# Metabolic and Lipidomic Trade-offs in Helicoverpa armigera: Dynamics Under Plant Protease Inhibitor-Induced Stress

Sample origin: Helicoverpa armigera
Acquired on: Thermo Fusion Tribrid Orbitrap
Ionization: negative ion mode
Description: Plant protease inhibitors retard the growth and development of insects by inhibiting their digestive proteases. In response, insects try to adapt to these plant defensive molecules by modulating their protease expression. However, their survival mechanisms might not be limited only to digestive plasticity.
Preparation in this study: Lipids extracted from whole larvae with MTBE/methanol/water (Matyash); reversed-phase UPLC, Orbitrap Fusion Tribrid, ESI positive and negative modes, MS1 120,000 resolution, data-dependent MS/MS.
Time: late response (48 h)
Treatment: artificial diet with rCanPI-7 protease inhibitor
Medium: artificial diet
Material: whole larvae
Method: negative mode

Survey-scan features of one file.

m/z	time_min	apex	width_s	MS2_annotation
336.859	0.07	2.8e5	7
326.830	0.07	1.4e5	7
540.821	0.07	1.4e5	10
326.903	0.11	1.8e5	18
394.891	0.14	3.5e5	22
316.948	0.45	1.7e5	22
384.935	0.46	1.6e5	22
452.923	0.48	1.8e5	19
520.910	0.48	1.4e5	19
248.961	0.48	1.1e5	22
421.997	0.56	8.9e5	5
391.102	0.56	7.0e5	7
330.060	0.56	5.0e5	7
377.086	0.56	3.9e5	7
307.068	0.56	2.5e5	6
332.057	0.56	1.6e5	7
379.083	0.56	1.3e5	7
553.156	0.56	1.1e5	6
441.007	0.59	5.3e6	7
401.131	0.59	1.9e6	8
370.975	0.59	9.5e5	7
376.089	0.59	8.3e5	7
457.002	0.59	5.1e5	7
347.996	0.59	4.5e5	7
380.715	0.59	4.0e5	5
360.714	0.59	3.0e5	8
362.714	0.59	3.0e5	8
279.040	0.59	2.8e5	7
563.185	0.59	2.6e5	9
306.969	0.59	2.1e5	7
355.126	0.59	2.0e5	8
549.169	0.59	1.8e5	9
256.060	0.59	1.6e5	7
511.124	0.59	1.2e5	7
427.087	0.62	2.0e7	7
349.071	0.62	7.6e6	8
443.082	0.62	9.8e5	7
387.115	0.62	6.7e5	8
438.201	0.62	6.2e5	8
431.120	0.62	5.8e5	7
357.058	0.62	5.8e5	7
302.102	0.62	5.6e5	9	Glycero-3-phosphocholine, C8H20NO6P [M+HCOO]-
294.084	0.62	5.3e5	10	C10H16NO9-
521.153	0.62	4.2e5	10	C21H29O15-
334.076	0.62	3.7e5	7
293.050	0.62	3.5e5	7
337.113	0.62	3.1e5	5
499.135	0.62	3.0e5	7
417.105	0.62	3.0e5	7
267.074	0.62	2.9e5	10
341.110	0.62	2.1e5	8
268.105	0.62	2.0e5	10
501.196	0.62	1.4e5	7
341.147	0.62	1.4e5	10
551.286	0.62	1.3e5	7
254.000	0.62	1.3e5	5
397.211	0.62	1.2e5	9
475.147	0.62	1.2e5	10
242.080	0.62	1.2e5	7
365.136	0.62	1.1e5	9
408.077	0.62	1.1e5	7
359.100	0.65	4.2e7	9
329.089	0.65	2.3e6	11
432.152	0.65	2.2e6	7
459.164	0.65	1.7e6	9
443.061	0.65	6.3e5	9
313.094	0.65	6.0e5	11
442.137	0.65	5.4e5	7
264.029	0.65	5.3e5	7
308.076	0.65	3.3e5	7
485.093	0.65	2.0e5	7
229.024	0.65	2.0e5	5
385.142	0.65	1.9e5	9
289.069	0.65	1.7e5	9
243.063	0.65	1.6e5	9
325.126	0.65	1.6e5	7
461.132	0.65	1.5e5	11
319.102	0.65	1.3e5	9
471.077	0.65	1.3e5	7
413.050	0.65	1.2e5	7
266.089	0.65	1.2e5	9
318.118	0.65	1.2e5	7
312.986	0.65	1.2e5	5
403.126	0.68	3.8e6	9
418.137	0.68	1.1e6	9
436.126	0.68	2.4e5	9
359.113	0.68	2.2e5	14
444.189	0.68	1.9e5	5
527.023	0.68	1.7e5	7
463.126	0.68	1.7e5	11
508.184	0.68	1.7e5	7
223.119	0.68	1.6e5	9	C9H19O6-
296.883	0.68	1.5e5	7
299.045	0.68	1.4e5	7
444.152	0.68	1.4e5	9
295.141	0.71	1.3e5	7
393.178	0.74	3.6e5	11
433.136	0.74	2.3e5	13
481.137	0.74	2.1e5	9
335.078	0.74	1.8e5	11	C16H15O8-
514.286	0.77	2.0e6	11
265.166	0.77	1.3e6	11	C12H25O6-
468.164	0.77	6.8e5	11
311.172	0.77	4.2e5	11	C13H27O8-
343.213	0.77	3.2e5	16	C18H31O6-
377.183	0.77	2.1e5	9
419.121	0.77	1.7e5	13
445.173	0.77	1.6e5	7
355.199	0.77	1.4e5	9
449.131	0.77	1.3e5	16	C18H25O13-
491.288	0.77	1.1e5	11
301.073	0.80	6.0e6	11	C16H13O6-
355.177	0.80	4.9e5	11
273.171	0.80	4.4e5	11
439.283	0.80	3.0e5	14	C23H39N2O6-
271.156	0.80	1.2e5	13
596.322	0.83	4.8e5	9
353.162	0.83	3.1e5	11
393.206	0.83	3.1e5	11	C18H34O7P-
403.271	0.83	2.9e5	11	C21H39O7-
339.182	0.83	2.8e5	11	C18H27O6-
385.188	0.83	1.9e5	9	C19H29O8-
612.317	0.83	1.8e5	11
347.245	0.83	1.4e5	11
301.202	0.83	1.4e5	13
293.161	0.86	5.4e5	9
345.229	0.86	4.3e5	14	C18H33O6-
325.203	0.86	3.8e5	14	C18H29O5-
413.196	0.86	1.9e5	9
506.254	0.86	1.2e5	13
329.234	0.89	1.2e7	13
327.219	0.89	1.4e6	16	C18H31O5-
441.298	0.89	1.2e6	11	C23H41N2O6-
594.307	0.89	1.5e5	13
659.476	0.89	1.4e5	11
464.303	0.92	1.7e6	9
331.248	0.92	1.6e6	11
498.291	0.92	8.9e5	11
255.161	0.92	3.9e5	13	C14H23O4-
411.240	0.92	3.6e5	11	C22H35O7-
397.222	0.92	1.5e5	14
409.224	0.92	1.3e5	13
307.192	0.92	1.2e5	20
399.203	0.95	6.5e6	16	C20H31O8-
443.230	0.95	4.3e5	11
683.440	0.95	3.3e5	9
473.240	0.95	2.4e5	13
415.198	0.95	1.9e5	13
369.193	0.95	1.4e5	11
353.198	0.98	3.2e6	11	C19H29O6-
257.176	0.98	1.0e6	13	C14H25O4-
475.292	0.98	6.6e5	11	C24H43O9-
389.175	0.98	5.7e5	11
508.269	0.98	4.4e5	18
459.225	0.98	2.0e5	11
283.062	0.98	1.8e5	9
611.382	0.98	1.7e5	9
492.274	1.01	5.3e5	13
490.259	1.01	4.8e5	13	C23H41NO8P-
283.192	1.01	1.3e5	20
452.303	1.01	1.1e5	9
580.327	1.04	9.0e5	13
578.312	1.04	7.4e5	11
309.208	1.04	4.9e5	39	C18H29O4-
443.313	1.04	2.5e5	11	C23H43N2O6-
431.265	1.04	2.2e5	18
471.063	1.04	1.7e5	11
455.230	1.04	1.7e5	11
421.272	1.04	1.6e5	20	C23H37N2O5-
467.266	1.07	8.4e5	11
425.303	1.07	3.7e5	25	C23H41N2O5-
377.210	1.07	2.6e5	14	C18H34O6P-
581.371	1.07	1.8e5	9
513.272	1.07	1.3e5	13
393.231	1.10	2.0e6	13	C22H33O6-
550.315	1.10	5.0e5	13
485.277	1.10	4.4e5	13
375.053	1.10	1.3e5	11
395.245	1.13	2.5e7	11
441.250	1.13	2.8e6	11	C23H37O8-
431.221	1.13	2.3e6	14
397.186	1.13	4.8e5	13
285.208	1.13	2.6e5	16	C16H29O4-
463.232	1.13	2.0e5	11	C23H36NaO8-
509.238	1.13	1.9e5	13	C24H38NaO10-
396.239	1.13	1.7e5	9
647.382	1.13	1.3e5	9
457.282	1.13	1.1e5	14
293.176	1.16	1.7e6	13
689.429	1.16	1.2e6	9
458.240	1.16	4.2e5	16
433.281	1.16	3.1e5	13
555.228	1.16	2.7e5	16
480.261	1.16	2.4e5	14
259.192	1.16	1.9e5	11	C14H27O4-
523.157	1.16	1.3e5	14
707.476	1.19	2.9e5	11
379.211	1.22	1.2e5	20
453.287	1.25	8.1e5	9
448.308	1.25	6.0e5	11
